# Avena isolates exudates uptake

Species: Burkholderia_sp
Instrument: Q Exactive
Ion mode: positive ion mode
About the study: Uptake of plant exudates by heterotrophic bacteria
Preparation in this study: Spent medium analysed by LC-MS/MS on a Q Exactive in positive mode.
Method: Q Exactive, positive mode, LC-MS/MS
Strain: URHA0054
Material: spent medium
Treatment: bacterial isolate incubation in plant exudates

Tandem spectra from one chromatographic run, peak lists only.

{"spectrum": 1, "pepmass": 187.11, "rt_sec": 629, "ions": {"70.066": 100, "88.022": 57, "158.082": 45, "187.108": 30, "128.071": 20, "140.071": 16, "159.085": 7, "112.076": 6, "116.071": 4, "114.056": 4, "83.087": 4, "146.082": 3, "60.045": 3, "81.034": 3, "130.087": 3, "127.040": 2, "109.029": 2}}

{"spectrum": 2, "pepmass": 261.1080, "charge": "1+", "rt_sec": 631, "ions": {"243.098": 100, "261.109": 27, "213.087": 16, "149.024": 12, "155.017": 5, "225.087": 3, "52.996": 3, "86.098": 3, "77.021": 3}}

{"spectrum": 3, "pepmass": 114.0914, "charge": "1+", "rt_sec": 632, "ions": {"114.092": 100, "68.051": 16, "69.071": 7, "79.055": 7, "69.035": 6, "96.081": 4, "86.061": 4, "95.061": 2, "67.055": 2, "97.065": 2, "97.029": 1, "85.029": 1, "96.045": 1, "96.009": 1, "107.855": 1, "56.050": 1, "57.035": 1, "75.016": 1}}

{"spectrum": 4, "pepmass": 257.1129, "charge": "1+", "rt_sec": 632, "ions": {"257.114": 100, "239.103": 23, "124.040": 16, "197.093": 7, "80.949": 6, "125.043": 2, "84.045": 2, "82.946": 1}}

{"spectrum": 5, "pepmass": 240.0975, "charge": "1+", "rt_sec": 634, "ions": {"240.099": 100, "194.093": 80, "95.061": 20, "166.098": 18, "60.045": 17, "212.104": 15, "85.066": 13, "196.109": 7, "222.088": 7, "212.834": 5, "181.050": 4, "102.056": 4, "73.029": 3, "69.034": 3}}

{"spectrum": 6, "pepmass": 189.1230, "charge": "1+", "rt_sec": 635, "ions": {"112.076": 100, "189.124": 39, "70.066": 25, "129.103": 18, "172.097": 14, "130.087": 11, "149.024": 10, "60.045": 3, "128.071": 3, "98.061": 2, "124.040": 2, "154.087": 2, "130.051": 2, "56.051": 2}}

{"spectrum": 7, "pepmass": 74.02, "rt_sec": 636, "ions": {"56.050": 100, "63.869": 68, "51.792": 63, "50.436": 62, "53.569": 60}}

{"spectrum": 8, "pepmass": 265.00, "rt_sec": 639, "ions": {"241.988": 100, "265.003": 83, "223.977": 36, "256.003": 25, "192.870": 6, "128.980": 5, "61.984": 5}}

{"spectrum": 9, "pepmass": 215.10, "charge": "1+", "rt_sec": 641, "ions": {"215.103": 100, "179.082": 71, "197.092": 36, "137.071": 15, "74.097": 15, "52.959": 3, "52.002": 3}}

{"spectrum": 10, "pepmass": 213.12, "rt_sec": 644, "ions": {"213.124": 100, "88.077": 21, "90.092": 4, "188.143": 3}}

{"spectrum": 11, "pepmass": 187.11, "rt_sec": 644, "ions": {"88.022": 100, "187.108": 58, "83.086": 11, "125.071": 5, "141.103": 5, "70.066": 5, "82.066": 5, "127.086": 4, "142.069": 3, "145.061": 3, "130.939": 3, "87.056": 2}}

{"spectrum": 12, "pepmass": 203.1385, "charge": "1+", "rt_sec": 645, "ions": {"203.139": 100, "98.097": 50, "84.082": 44, "143.118": 42, "161.128": 26, "130.086": 23, "157.050": 13, "102.092": 8, "94.996": 5}}

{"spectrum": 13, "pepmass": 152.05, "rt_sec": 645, "ions": {"152.048": 100, "59.074": 28, "58.066": 20, "93.070": 3}}

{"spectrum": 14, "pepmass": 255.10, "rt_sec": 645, "ions": {"255.097": 100, "237.087": 34, "167.082": 13, "149.071": 8, "98.985": 4, "239.102": 3, "124.040": 3, "209.092": 3, "169.940": 2, "81.071": 2}}

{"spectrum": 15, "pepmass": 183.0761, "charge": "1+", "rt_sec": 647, "ions": {"165.066": 100, "123.056": 49, "183.077": 17, "95.061": 10, "137.071": 8, "166.070": 4}}

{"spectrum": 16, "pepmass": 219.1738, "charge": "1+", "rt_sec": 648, "ions": {"219.175": 100, "90.056": 22, "132.066": 12, "202.073": 7, "113.151": 6}}

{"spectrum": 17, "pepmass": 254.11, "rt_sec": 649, "ions": {"237.088": 100, "98.985": 71, "236.104": 67, "242.174": 17, "233.273": 15}}

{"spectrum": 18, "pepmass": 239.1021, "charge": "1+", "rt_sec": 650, "ions": {"239.103": 100, "179.082": 14, "209.092": 13, "221.093": 5, "191.081": 4, "89.060": 4, "91.055": 4, "181.097": 3, "87.904": 3, "232.883": 3, "128.911": 3}}

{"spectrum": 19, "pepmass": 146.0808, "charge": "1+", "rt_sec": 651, "ions": {"146.082": 100, "82.066": 82, "100.076": 57, "128.071": 41, "86.061": 18, "70.030": 12, "100.040": 12, "55.055": 10, "60.045": 4, "60.057": 3, "72.046": 3, "123.965": 2, "126.874": 2, "89.003": 2, "52.992": 2}}

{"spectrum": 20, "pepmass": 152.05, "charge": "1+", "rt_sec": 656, "ions": {"152.048": 100, "59.074": 24, "58.066": 20, "134.061": 3, "141.908": 2, "76.000": 2, "50.957": 2}}

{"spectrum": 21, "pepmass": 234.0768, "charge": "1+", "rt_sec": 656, "ions": {"144.994": 100, "234.078": 63, "112.074": 35, "174.077": 21, "216.087": 5, "100.057": 4, "76.913": 4}}

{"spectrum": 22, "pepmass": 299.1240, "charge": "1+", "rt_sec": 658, "ions": {"239.103": 100, "187.002": 44, "299.124": 39, "130.939": 36, "179.082": 12, "221.092": 11, "215.245": 9}}

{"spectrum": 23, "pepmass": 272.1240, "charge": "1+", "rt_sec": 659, "ions": {"272.125": 100, "255.098": 12, "120.904": 8, "254.113": 7, "80.987": 6, "87.862": 5}}

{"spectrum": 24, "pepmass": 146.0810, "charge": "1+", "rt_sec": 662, "ions": {"146.082": 100, "82.066": 85, "100.076": 59, "128.071": 38, "70.066": 14, "86.061": 14, "55.055": 6, "71.050": 3, "123.965": 3}}

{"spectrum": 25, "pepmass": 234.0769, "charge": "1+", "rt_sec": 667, "ions": {"144.993": 100, "234.077": 66, "174.077": 32, "112.074": 22, "88.040": 4, "66.073": 3, "72.087": 3, "53.050": 3}}

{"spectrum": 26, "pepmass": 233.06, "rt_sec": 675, "ions": {"233.063": 100, "144.993": 97, "174.077": 79, "112.074": 38}}

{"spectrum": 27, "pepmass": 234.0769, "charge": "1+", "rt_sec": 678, "ions": {"144.993": 100, "234.078": 72, "112.074": 31, "174.076": 22, "88.022": 5, "175.081": 5, "66.907": 3, "52.934": 3}}

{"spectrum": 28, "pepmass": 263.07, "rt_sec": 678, "ions": {"104.993": 100, "260.308": 9, "177.884": 6, "86.893": 6, "70.975": 6, "62.900": 5}}

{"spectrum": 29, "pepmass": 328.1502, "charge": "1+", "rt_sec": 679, "ions": {"98.985": 100, "227.103": 90, "328.152": 75, "114.056": 24, "174.993": 9, "210.123": 6, "301.830": 6, "268.279": 5, "119.120": 5, "52.893": 4, "54.027": 4}}

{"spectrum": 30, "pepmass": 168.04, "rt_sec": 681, "ions": {"126.022": 100, "151.018": 32, "144.032": 11, "149.024": 10, "121.017": 7, "69.967": 7, "159.147": 6, "108.959": 6}}

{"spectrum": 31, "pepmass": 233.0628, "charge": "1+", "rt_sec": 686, "ions": {"233.063": 100, "144.993": 70, "112.074": 24, "174.076": 20, "176.193": 4}}

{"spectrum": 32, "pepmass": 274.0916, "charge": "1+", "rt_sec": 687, "ions": {"130.050": 100, "97.029": 49, "238.072": 41, "256.084": 15, "226.072": 10, "142.050": 9, "114.055": 7, "234.077": 7, "233.066": 7, "155.082": 6, "228.793": 6, "274.092": 6, "70.066": 6, "193.147": 6, "187.981": 5, "127.040": 5, "108.032": 5, "121.866": 5, "217.128": 5}}

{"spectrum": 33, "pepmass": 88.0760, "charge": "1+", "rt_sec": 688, "ions": {"88.076": 100, "70.066": 30, "72.082": 10, "72.045": 5}}

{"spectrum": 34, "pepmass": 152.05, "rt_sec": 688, "ions": {"152.048": 100, "59.074": 29, "58.066": 19, "142.960": 3, "69.957": 3}}

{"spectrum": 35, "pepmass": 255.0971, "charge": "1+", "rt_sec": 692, "ions": {"255.098": 100, "237.087": 80, "97.029": 47, "226.072": 4, "238.070": 4, "130.051": 3, "111.044": 3, "238.091": 3, "98.985": 3, "106.872": 3, "71.977": 2, "96.978": 2}}

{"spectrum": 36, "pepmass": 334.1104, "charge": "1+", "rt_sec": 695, "ions": {"334.112": 100, "275.074": 85, "191.914": 6, "239.766": 5, "169.989": 5, "203.026": 5, "112.961": 5}}

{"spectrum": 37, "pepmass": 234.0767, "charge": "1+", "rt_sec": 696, "ions": {"144.993": 100, "234.078": 71, "112.074": 30, "183.851": 3, "89.887": 3}}

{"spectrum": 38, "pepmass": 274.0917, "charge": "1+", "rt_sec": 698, "ions": {"130.050": 100, "97.029": 55, "238.072": 35, "256.082": 20, "226.072": 17, "142.050": 16, "274.093": 9, "192.066": 8, "109.029": 7, "127.039": 6, "84.045": 6, "164.071": 4, "114.055": 4, "154.050": 3, "127.087": 2}}

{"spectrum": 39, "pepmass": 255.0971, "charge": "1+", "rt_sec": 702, "ions": {"97.029": 100, "255.098": 92, "237.087": 74, "142.050": 18, "130.050": 9, "127.039": 5, "98.985": 5, "60.045": 5, "90.859": 4}}

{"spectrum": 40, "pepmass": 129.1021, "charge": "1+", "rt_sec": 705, "ions": {"100.076": 100, "70.066": 73, "58.066": 56, "84.045": 32, "129.103": 17, "83.061": 14, "112.077": 4, "82.066": 3, "101.080": 3, "125.833": 2}}
